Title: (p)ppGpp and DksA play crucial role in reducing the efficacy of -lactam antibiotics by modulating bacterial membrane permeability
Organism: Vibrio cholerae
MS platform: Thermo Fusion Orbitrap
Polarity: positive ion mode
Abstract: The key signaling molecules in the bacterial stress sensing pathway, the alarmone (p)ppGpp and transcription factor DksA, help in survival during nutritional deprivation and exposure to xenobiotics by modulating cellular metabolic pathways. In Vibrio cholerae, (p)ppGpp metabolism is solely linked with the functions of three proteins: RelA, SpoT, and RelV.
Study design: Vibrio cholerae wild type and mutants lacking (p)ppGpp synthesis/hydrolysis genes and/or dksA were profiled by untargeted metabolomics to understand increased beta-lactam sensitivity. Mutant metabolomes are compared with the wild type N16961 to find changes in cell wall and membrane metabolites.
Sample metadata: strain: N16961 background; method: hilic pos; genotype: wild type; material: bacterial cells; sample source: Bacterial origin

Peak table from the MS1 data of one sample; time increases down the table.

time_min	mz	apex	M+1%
6.72	137.1325	1.5e4	-
6.72	498.6472	1.5e4	-
6.72	72.0445	1.4e4	-
6.72	115.0885	1.4e4	-
6.72	316.8368	1.3e4	-
6.72	292.2200	1.2e4	-
6.72	275.8475	1.1e4	-
6.72	617.0652	1.1e4	-
6.72	306.3004	9.3e3	-
6.72	170.0965	9.1e3	-
6.72	164.1363	8.8e3	-
6.72	102.1278	8.4e3	-
6.72	382.7170	8.2e3	-
6.72	554.6084	8.1e3	-
6.72	536.6032	8.0e3	-
6.72	327.0082	7.8e3	-
6.72	112.1122	7.6e3	-
6.72	396.6938	7.4e3	-
6.72	313.8034	7.0e3	-
6.72	398.6911	6.8e3	-
6.72	466.6993	6.0e3	-
6.75	306.7872	2.5e4	-
6.75	362.7144	2.3e4	-
6.75	198.8760	2.3e4	-
6.75	131.2061	1.7e4	-
6.75	382.6987	1.4e4	-
6.75	330.7664	1.3e4	-
6.75	99.0806	1.2e4	-
6.75	131.1037	1.1e4	-
6.75	464.7021	9.6e3	-
6.75	386.7408	9.5e3	-
6.75	218.8599	9.0e3	-
6.75	133.0860	9.0e3	-
6.75	458.6940	8.0e3	-
6.75	83.0857	7.7e3	-
6.75	446.6968	7.4e3	-
6.75	256.8338	6.4e3	-
6.75	460.6732	6.2e3	-
6.75	170.8543	5.7e3	-
6.78	180.9040	3.2e4	-
6.78	346.7404	2.6e4	-
6.78	371.3157	2.3e4	-
6.78	390.7694	1.6e4	-
6.78	436.6469	1.4e4	-
6.78	418.6757	1.0e4	-
6.78	232.8546	8.6e3	-
6.78	520.6295	8.6e3	-
6.78	99.0918	7.9e3	-
6.78	537.1658	7.6e3	-
6.78	284.2949	6.5e3	-
6.78	124.0244	5.8e3	-
6.81	146.1652	2.7e4	-
6.81	308.7665	2.7e4	-
6.81	288.7819	2.6e4	-
6.81	344.7431	2.5e4	-
6.81	186.8283	1.7e4	-
6.81	420.6730	1.4e4	-
6.81	180.1595	9.2e3	-
6.81	348.7380	9.2e3	-
6.81	404.6990	9.1e3	-
6.81	402.7018	8.9e3	-
6.81	290.8132	8.8e3	-
6.81	444.6993	8.3e3	-
6.81	422.6705	8.2e3	-
6.81	326.7559	5.9e3	-
6.84	336.6907	1.2e4	-
6.84	252.1806	1.1e4	-
6.84	364.7121	9.4e3	-
6.84	200.1839	6.2e3	-
6.87	275.0463	4.0e4	-
6.87	215.1754	2.3e4	-
6.87	313.0022	1.8e4	-
6.87	141.1639	1.4e4	-
6.87	445.1202	1.4e4	-
6.87	148.6567	1.3e4	-
6.87	189.0692	1.3e4	-
6.87	302.7506	1.2e4	-
6.87	297.0282	1.1e4	-
6.87	292.7925	1.1e4	-
6.87	350.9578	1.1e4	-
6.87	248.8285	8.3e3	-
6.87	348.7590	7.3e3	-
6.87	394.6491	7.2e3	-
6.87	286.2378	7.2e3	-
6.87	309.2274	6.7e3	-
6.87	200.8939	6.4e3	-
6.87	290.7799	6.3e3	-
6.87	263.2492	6.0e3	-
6.90	163.1329	6.6e4	-
6.90	391.2844	1.3e4	-
6.90	246.7841	1.3e4	-
6.90	98.9190	9.2e3	-
6.90	300.7534	8.9e3	-
6.90	142.0863	7.4e3	-
6.90	318.7195	7.2e3	-
6.90	438.6446	7.1e3	-
6.93	129.1023	7.9e4	-
6.93	667.2291	5.4e4	-
6.93	229.0585	5.1e4	-
6.93	267.0144	3.5e4	-
6.93	689.2111	2.8e4	-
6.93	779.1174	1.5e4	-
6.93	173.0921	1.2e4	-
6.93	213.0846	1.2e4	-
6.93	228.8179	1.2e4	-
6.93	304.9702	1.1e4	-
6.93	115.0503	1.1e4	-
6.93	282.2216	1.0e4	-
6.93	290.2690	9.9e3	-
6.93	402.9472	9.1e3	-
6.93	276.1958	6.8e3	-
6.93	458.6288	6.7e3	-
6.93	114.0663	6.3e3	-
6.96	149.0234	4.0e4	-
6.96	144.9275	2.9e4	-
6.96	96.9219	2.4e4	-
6.96	226.8208	1.9e4	-
6.96	420.3190	1.7e4	-
6.96	260.7609	1.6e4	-
6.96	107.0704	1.5e4	-
6.96	116.0166	1.3e4	-
6.96	320.7167	1.2e4	-
6.96	244.7870	1.1e4	-
6.96	364.7329	1.1e4	-
6.96	89.0599	1.0e4	-
6.96	274.8265	9.1e3	-
6.96	75.0554	8.7e3	-
6.96	386.6938	7.9e3	-
6.96	251.9811	7.0e3	-
6.96	144.1383	5.9e3	-
6.98	121.0860	7.2e4	-
6.98	463.1460	3.9e4	-
6.98	234.8339	2.4e4	-
6.98	289.2738	2.3e4	-
6.98	262.7581	2.2e4	-
6.98	338.6881	9.2e3	-
6.98	434.6496	9.0e3	-
6.98	152.8883	8.4e3	-
6.98	153.1274	8.1e3	-
6.98	546.6530	7.2e3	-
6.98	257.2476	7.1e3	-
6.98	81.0700	7.0e3	-
6.98	145.1336	5.8e3	-
7.01	324.7404	4.2e4	-
7.01	242.7948	3.6e4	-
7.01	290.8004	3.0e4	-
7.01	244.7920	2.5e4	-
7.01	398.6730	1.9e4	-
7.01	400.6705	1.9e4	-
7.01	292.7979	1.7e4	-
7.01	372.7461	1.6e4	-
7.01	316.7274	1.4e4	-
7.01	318.7247	1.3e4	-
7.01	250.8653	1.2e4	-
7.01	334.7903	1.2e4	-
7.01	560.6298	1.1e4	-
7.01	402.6679	1.1e4	-
7.01	366.7306	1.0e4	-
7.01	282.8396	9.5e3	-
7.01	127.0867	8.2e3	-
7.01	572.6769	8.1e3	-
7.04	326.7379	3.8e4	-
7.04	452.7181	3.6e4	-
7.04	424.6969	2.7e4	-
7.04	426.6943	2.1e4	-
7.04	380.7069	2.1e4	-
7.04	586.6534	2.0e4	-
7.07	234.8399	6.8e4	-
7.07	414.7438	6.7e4	-
7.07	350.7641	6.1e4	-
7.07	638.7009	6.1e4	-
7.07	388.7200	6.0e4	-
7.07	450.7204	5.3e4	-
7.07	308.7720	5.2e4	-
7.07	576.7005	5.0e4	-
7.07	378.7860	4.9e4	-
7.07	278.8297	4.8e4	-
7.07	168.8622	4.5e4	-
7.07	370.7538	4.4e4	-
7.07	252.8056	4.4e4	-
7.07	612.6768	4.4e4	-
7.07	390.7177	4.1e4	-
7.07	478.7422	4.1e4	-
7.07	676.6568	3.7e4	-
7.07	650.6333	3.7e4	-
7.07	614.6751	3.7e4	-
7.07	352.7619	3.3e4	-
7.07	294.9293	3.1e4	-
7.07	552.6748	3.1e4	-
7.07	116.8910	3.1e4	-
7.07	648.6537	3.0e4	-
7.07	550.6766	3.0e4	-
7.07	712.6333	2.8e4	-
7.07	416.7419	2.8e4	-
7.07	289.1412	2.7e4	-
7.07	196.9523	2.2e4	-
7.07	588.6509	1.7e4	-
7.10	114.8939	8.2e4	-
7.10	634.7423	6.9e4	-
7.10	414.7624	6.4e4	-
7.10	278.8661	5.6e4	-
7.10	210.8727	5.5e4	-
7.10	136.9599	4.5e4	-
7.10	338.8319	4.2e4	-
7.10	674.6774	3.8e4	-
7.10	136.5155	3.4e4	-
7.10	483.0757	3.4e4	-
7.10	448.7412	3.4e4	-
7.10	404.7512	3.3e4	-
7.10	137.3670	3.2e4	-
7.10	514.7001	2.9e4	-
7.10	512.7212	2.7e4	-
7.10	450.7387	2.5e4	-
7.10	676.6750	2.4e4	-
7.10	810.6100	2.3e4	-
7.10	201.0888	2.1e4	-
7.10	438.7884	2.1e4	-
7.10	518.8108	2.0e4	-
7.10	329.1726	1.9e4	-
7.10	392.9064	1.5e4	-
7.10	170.8592	1.4e4	-
7.10	343.2248	1.1e4	-
7.10	278.9519	1.1e4	-
7.13	406.8268	7.9e4	-
7.13	350.7825	7.7e4	-
7.13	376.8067	7.5e4	-
7.13	294.8799	7.2e4	-
7.13	79.9899	7.0e4	-
7.13	336.8716	6.7e4	-
7.13	446.7618	6.4e4	-
7.13	614.8076	6.3e4	-
7.13	268.8367	6.1e4	-
7.13	336.8527	5.9e4	-
7.13	322.8748	5.7e4	-
7.13	434.8299	5.5e4	-
7.13	416.8955	5.3e4	-
7.13	534.7863	5.0e4	-
7.13	194.9048	4.9e4	-
7.13	572.7419	4.8e4	-
7.13	610.6976	4.8e4	-
7.13	360.8124	4.6e4	-
7.13	510.7417	4.2e4	-
7.13	448.7594	4.0e4	-
7.13	408.8061	3.7e4	-
7.13	316.8032	3.5e4	-
7.13	616.7872	3.5e4	-
7.13	552.8092	3.3e4	-
7.13	458.7895	3.2e4	-
7.13	514.8723	2.8e4	-
7.13	606.7567	2.7e4	-
7.13	556.7663	2.6e4	-
7.13	400.8816	2.6e4	-
7.13	618.7667	2.4e4	-
7.13	658.7032	2.2e4	-
7.13	364.8164	1.8e4	-
7.13	357.2402	1.7e4	-
7.13	140.9176	1.6e4	-
7.13	139.9147	1.6e4	-
7.13	744.6692	1.4e4	-
7.13	98.9260	1.4e4	-
7.16	454.8325	5.6e4	-
7.19	276.9079	7.5e4	-
7.19	258.8784	6.6e4	-
7.19	456.8118	2.4e4	-
7.22	89.1075	8.1e4	-
7.25	532.9613	6.2e4	-
7.28	246.9331	8.5e4	-
7.28	706.9333	8.5e4	-
7.28	624.9306	8.1e4	-
7.28	438.9165	7.8e4	-
7.28	602.9225	7.3e4	-
7.28	460.9242	6.8e4	-
7.28	630.9173	6.7e4	-
7.28	510.9377	5.8e4	-
7.28	162.9509	5.2e4	-
7.28	270.9123	4.9e4	-
7.28	82.9450	4.2e4	-
7.28	204.9404	4.1e4	-
7.31	526.9471	8.7e4	-
7.31	742.9674	8.6e4	-
7.31	861.9216	8.6e4	-
7.31	931.9439	8.4e4	-
7.31	712.9204	8.3e4	-
7.31	924.9381	7.9e4	-
7.31	719.9283	7.6e4	-
7.31	727.4377	7.6e4	105
7.31	902.9223	7.5e4	-
7.31	943.9241	6.9e4	-
7.31	871.9539	6.8e4	-
7.31	469.4480	6.2e4	-
7.31	328.9361	4.7e4	-
7.31	203.0811	4.6e4	-
7.31	548.9148	4.5e4	-
7.31	870.9401	4.0e4	-
7.33	270.9776	8.7e4	-
7.33	502.9711	8.6e4	-
7.33	696.4690	8.5e4	-
7.33	187.6766	8.3e4	-
7.33	186.3179	7.9e4	-
7.36	322.9703	8.6e4	-
7.36	879.4640	8.5e4	-
7.36	467.1022	7.8e4	-
7.36	492.9426	7.0e4	-
7.36	573.4647	6.6e4	-
7.36	649.9517	6.5e4	-
7.36	598.9901	6.1e4	-
7.36	434.9841	5.8e4	-
7.36	574.9633	5.4e4	-
7.36	349.2612	4.8e4	-
7.36	481.9305	4.5e4	-
7.36	203.0855	3.3e4	-
7.39	535.4771	8.1e4	-
7.39	104.9800	8.1e4	-
7.39	982.9783	8.1e4	-
7.39	754.5110	7.7e4	-
7.39	104.9820	7.4e4	-
7.39	492.9600	7.3e4	-
7.39	105.0026	6.8e4	-
7.39	778.4723	5.8e4	-
7.39	594.9757	5.6e4	-
7.39	889.4960	4.7e4	-
7.39	883.9342	3.9e4	-
7.42	104.9789	8.0e4	-
7.42	833.9668	8.0e4	-
7.42	228.9921	7.5e4	-
7.42	794.9236	6.6e4	-
7.42	185.1149	5.1e4	-
7.45	188.9537	4.2e4	-
7.48	324.9076	5.4e4	-
7.48	258.9358	4.5e4	-
7.48	82.9450	4.4e4	-
7.48	186.9120	4.4e4	-
7.51	146.9256	8.7e4	-
7.51	308.8504	7.4e4	-
7.51	334.8740	5.7e4	-
7.51	356.8561	3.8e4	-
7.51	220.9414	3.1e4	-
7.51	310.8476	3.0e4	-
7.51	282.8970	2.4e4	-
7.51	284.8633	2.3e4	-
7.51	312.8922	2.3e4	-
7.51	414.8147	2.2e4	-
7.51	348.8429	2.0e4	-
7.51	390.8534	1.8e4	-
7.54	242.8786	7.0e4	-
7.54	266.8657	6.8e4	-
7.54	218.9174	2.8e4	-
7.54	306.8582	2.6e4	-
7.54	348.8688	2.3e4	-
7.54	302.8344	2.0e4	-
7.54	244.8757	1.9e4	-
7.54	350.8480	1.8e4	-
7.54	372.8300	1.6e4	-
7.54	366.8087	1.4e4	-
7.54	430.7886	1.2e4	-
7.54	268.8638	1.2e4	-
7.54	408.8066	1.2e4	-
7.54	470.8072	1.2e4	-
7.54	554.7895	1.0e4	-
7.54	406.8274	9.9e3	-
7.54	204.8832	5.9e3	-
7.54	446.7627	5.8e3	-
7.54	123.0792	5.7e3	-
7.57	200.8939	6.1e4	-
7.57	324.8243	4.2e4	-
7.57	202.8860	3.1e4	-
7.57	260.8447	2.6e4	-
7.57	326.8217	2.1e4	-
7.57	300.8631	1.9e4	-
7.57	262.8418	1.5e4	-
7.57	364.8170	1.5e4	-
7.57	382.7827	1.4e4	-
7.57	340.8556	1.3e4	-
7.57	194.8729	1.2e4	-
7.57	384.7802	1.0e4	-
7.57	202.8920	9.6e3	-
7.57	320.8005	9.6e3	-
7.57	532.8074	9.4e3	-
7.57	328.8661	9.1e3	-
7.57	302.8605	8.4e3	-
7.57	570.7631	7.5e3	-
7.57	284.8762	7.2e3	-
7.57	344.8271	6.6e3	-
7.60	258.8525	4.3e4	-
7.60	131.1180	3.5e4	-
7.60	276.8187	2.8e4	-
7.60	316.8112	2.3e4	-
7.60	238.8626	1.5e4	-
7.60	334.7774	1.4e4	-
7.60	342.7958	1.2e4	-
7.60	318.8033	1.1e4	-
7.60	366.8219	1.1e4	-
7.60	486.7810	9.6e3	-
7.60	108.0557	9.1e3	-
7.60	380.7907	7.9e3	-
7.60	422.8014	7.2e3	-
7.60	382.8661	7.0e3	-
7.60	522.7578	6.5e3	-
7.63	180.9039	4.4e4	-
7.63	271.1307	1.8e4	-
